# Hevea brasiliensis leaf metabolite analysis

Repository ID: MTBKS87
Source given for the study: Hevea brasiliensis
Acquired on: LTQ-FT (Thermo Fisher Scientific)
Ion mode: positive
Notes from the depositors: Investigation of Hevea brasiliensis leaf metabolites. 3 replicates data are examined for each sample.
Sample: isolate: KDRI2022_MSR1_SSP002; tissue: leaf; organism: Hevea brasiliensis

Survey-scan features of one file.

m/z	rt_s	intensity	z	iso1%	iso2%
470.357	609	5.7e3	-	-	-
266.233	609	5.1e3	-	-	-
491.336	609	4.9e3	-	-	-
309.004	609	4.4e3	-	-	-
821.391	609	2.8e3	-	-	-
816.970	609	2.7e3	1	78	-
379.039	611	1.4e4	-	-	-
304.641	611	7.8e3	2	26	-
381.036	612	6.0e3	-	-	-
843.456	612	5.8e3	-	-	-
304.634	612	5.7e3	-	-	-
405.208	612	4.1e3	-	-	-
540.947	614	4.4e3	-	-	-
311.995	615	1.1e4	-	-	-
334.081	615	3.8e3	-	-	-
272.111	615	3.4e3	-	-	-
491.336	617	5.1e3	1	40	-
379.039	618	1.3e4	-	-	-
844.458	618	3.4e3	-	-	-
377.042	620	1.9e4	-	-	-
551.854	620	2.9e3	-	-	-
309.004	622	4.5e3	-	-	-
812.992	622	4.3e3	-	-	-
311.001	622	4.1e3	-	-	-
553.929	625	4.2e3	-	-	-
818.984	628	8.2e3	-	-	-
249.206	628	7.9e3	-	-	-
304.641	628	6.8e3	-	-	-
1123.648	628	5.7e3	-	-	-
405.208	628	4.3e3	-	-	-
470.357	628	4.1e3	-	-	-
382.029	628	3.9e3	-	-	-
540.947	630	3.7e3	-	-	-
814.973	633	2.9e3	-	-	-
208.039	633	2.7e3	-	-	-
379.039	634	1.3e4	-	-	-
816.986	636	1.1e4	-	-	-
304.634	636	5.9e3	-	-	-
305.142	636	4.9e3	-	-	-
815.993	636	4.3e3	-	-	-
405.459	636	3.7e3	-	-	-
311.001	636	3.3e3	-	-	-
382.029	636	3.0e3	-	-	-
819.987	637	2.7e3	-	-	-
821.893	639	3.1e3	-	-	-
379.039	644	1.1e4	-	-	-
382.029	644	3.2e3	-	-	-
236.184	645	8.9e3	-	-	-
305.136	645	3.5e3	-	-	-
236.180	645	2.8e3	-	-	-
271.188	647	1.3e4	-	-	-
469.354	647	1.3e4	-	-	-
249.206	647	7.7e3	-	-	-
381.036	647	7.4e3	-	-	-
405.208	647	4.9e3	-	-	-
266.233	647	4.5e3	-	-	-
208.039	647	3.0e3	-	-	-
814.989	649	1.2e4	-	-	-
816.970	650	2.8e3	1	68	-
405.447	654	3.3e3	-	-	-
271.189	657	1.0e4	-	-	-
304.641	657	7.7e3	-	-	-
249.207	660	4.2e3	-	-	-
381.036	662	4.7e3	-	-	-
311.995	663	1.0e4	-	-	-
309.004	663	4.5e3	-	-	-
405.459	663	3.5e3	-	-	-
382.029	665	3.4e3	-	-	-
632.266	665	3.3e3	-	-	-
379.039	667	1.4e4	-	-	-
304.641	667	7.9e3	2	42	-
304.634	667	6.6e3	-	-	-
608.268	667	4.9e3	-	-	-
405.196	667	4.1e3	-	-	-
311.001	667	4.0e3	-	-	-
236.185	668	4.7e3	-	-	-
553.596	672	1.1e4	-	-	-
236.184	672	8.1e3	-	-	-
381.036	672	5.8e3	-	-	-
470.357	672	5.2e3	-	-	-
391.285	672	3.1e3	-	-	-
562.342	672	3.0e3	-	-	-
236.185	677	6.5e3	-	-	-
311.995	680	7.7e3	-	-	-
540.947	680	5.5e3	-	-	-
305.136	682	3.2e3	-	-	-
305.144	682	3.0e3	-	-	-
405.459	683	3.6e3	-	-	-
249.207	683	3.2e3	-	-	-
379.038	690	1.4e4	-	-	-
381.036	690	5.7e3	-	-	-
405.196	690	3.9e3	-	-	-
470.357	690	3.5e3	-	-	-
405.208	692	4.3e3	-	-	-
377.042	695	1.8e4	-	-	-
309.004	695	4.7e3	-	-	-
816.970	695	3.3e3	1	40	-
415.449	695	2.7e3	-	-	-
311.001	696	4.0e3	-	-	-
382.029	696	3.5e3	-	-	-
